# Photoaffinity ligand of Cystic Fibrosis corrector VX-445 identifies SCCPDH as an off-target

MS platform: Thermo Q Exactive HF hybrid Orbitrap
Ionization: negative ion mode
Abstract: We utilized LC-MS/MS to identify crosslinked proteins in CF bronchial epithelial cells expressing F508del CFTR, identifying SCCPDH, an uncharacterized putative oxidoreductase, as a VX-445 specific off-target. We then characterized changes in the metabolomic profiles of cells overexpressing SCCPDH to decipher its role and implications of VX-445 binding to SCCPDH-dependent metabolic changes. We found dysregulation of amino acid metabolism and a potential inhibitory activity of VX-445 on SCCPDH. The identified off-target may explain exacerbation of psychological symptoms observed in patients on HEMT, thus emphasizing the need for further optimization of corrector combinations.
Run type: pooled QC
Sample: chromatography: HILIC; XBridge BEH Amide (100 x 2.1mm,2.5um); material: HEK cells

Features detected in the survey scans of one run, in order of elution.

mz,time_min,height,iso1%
507.122,1.23,1.0e5,51
387.098,1.23,7.8e4,32
493.070,1.23,6.8e4,-
273.017,1.23,5.0e4,-
74.991,1.23,3.8e4,-
300.992,1.23,3.4e4,-
272.997,1.23,2.1e4,-
197.003,1.23,2.1e4,-
102.933,1.23,2.0e4,-
235.000,1.23,1.9e4,-
317.023,1.23,1.8e4,-
359.014,1.23,1.8e4,-
303.027,1.23,1.6e4,-
433.103,1.23,8.8e4,34
877.218,1.23,6.1e4,-
150.008,1.23,4.1e4,-
250.995,1.23,4.1e4,-
332.999,1.23,3.5e4,-
211.046,1.23,3.3e4,-
326.989,1.23,3.2e4,-
457.013,1.23,2.6e4,-
255.006,1.23,2.2e4,-
655.070,1.23,2.1e4,-
208.984,1.23,1.9e4,-
495.068,1.23,1.8e4,-
278.989,1.23,1.7e4,-
459.028,1.23,1.7e4,-
329.047,1.24,1.4e5,-
359.084,1.24,9.0e4,27
878.219,1.24,5.5e4,80
337.029,1.24,4.0e4,-
952.238,1.24,3.8e4,77
361.011,1.24,3.3e4,-
301.012,1.24,2.6e4,-
353.024,1.24,2.5e4,-
435.027,1.24,2.3e4,-
575.072,1.24,2.3e4,-
331.022,1.24,2.3e4,-
613.113,1.24,2.1e4,-
501.000,1.24,2.0e4,-
271.021,1.24,1.9e4,-
407.015,1.24,1.9e4,-
376.987,1.24,1.9e4,-
495.010,1.24,1.9e4,-
480.994,1.24,1.8e4,-
533.006,1.24,1.8e4,-
173.002,1.24,1.8e4,-
419.051,1.24,1.5e5,28
345.032,1.24,1.1e5,23
521.083,1.24,1.1e5,50
225.025,1.24,8.8e4,-
507.030,1.24,6.8e4,44
435.082,1.24,5.5e4,32
300.026,1.24,5.0e4,-
581.048,1.24,4.6e4,-
401.006,1.24,4.6e4,-
375.025,1.24,4.4e4,-
455.015,1.24,4.3e4,-
162.998,1.24,3.3e4,-
463.022,1.24,3.2e4,-
585.099,1.24,3.1e4,-
419.033,1.24,3.1e4,-
413.006,1.24,3.1e4,-
167.020,1.24,3.0e4,-
471.009,1.24,2.9e4,-
384.994,1.24,2.9e4,-
463.096,1.24,2.5e4,-
499.022,1.24,2.4e4,-
301.024,1.24,2.4e4,-
583.044,1.24,2.3e4,-
365.005,1.24,2.3e4,-
494.071,1.24,2.3e4,-
190.993,1.24,2.2e4,-
245.003,1.24,2.2e4,-
477.019,1.24,2.1e4,-
483.028,1.24,2.1e4,-
463.003,1.24,2.0e4,-
493.031,1.24,2.0e4,-
369.018,1.24,2.0e4,-
457.031,1.24,2.0e4,-
396.994,1.24,2.0e4,-
529.032,1.24,1.9e4,-
444.994,1.24,1.9e4,-
310.996,1.24,1.8e4,-
442.997,1.24,1.8e4,-
567.089,1.24,1.8e4,-
561.019,1.24,1.7e4,-
533.043,1.24,1.7e4,-
401.024,1.24,1.7e4,-
473.025,1.24,1.7e4,-
497.007,1.24,1.6e4,-
224.027,1.25,1.3e5,-
293.180,1.25,6.7e4,-
389.077,1.25,6.5e4,31
357.015,1.25,5.7e4,-
269.212,1.25,3.9e4,-
431.016,1.25,3.6e4,-
453.019,1.25,3.1e4,-
509.100,1.25,2.9e4,-
154.992,1.25,2.8e4,-
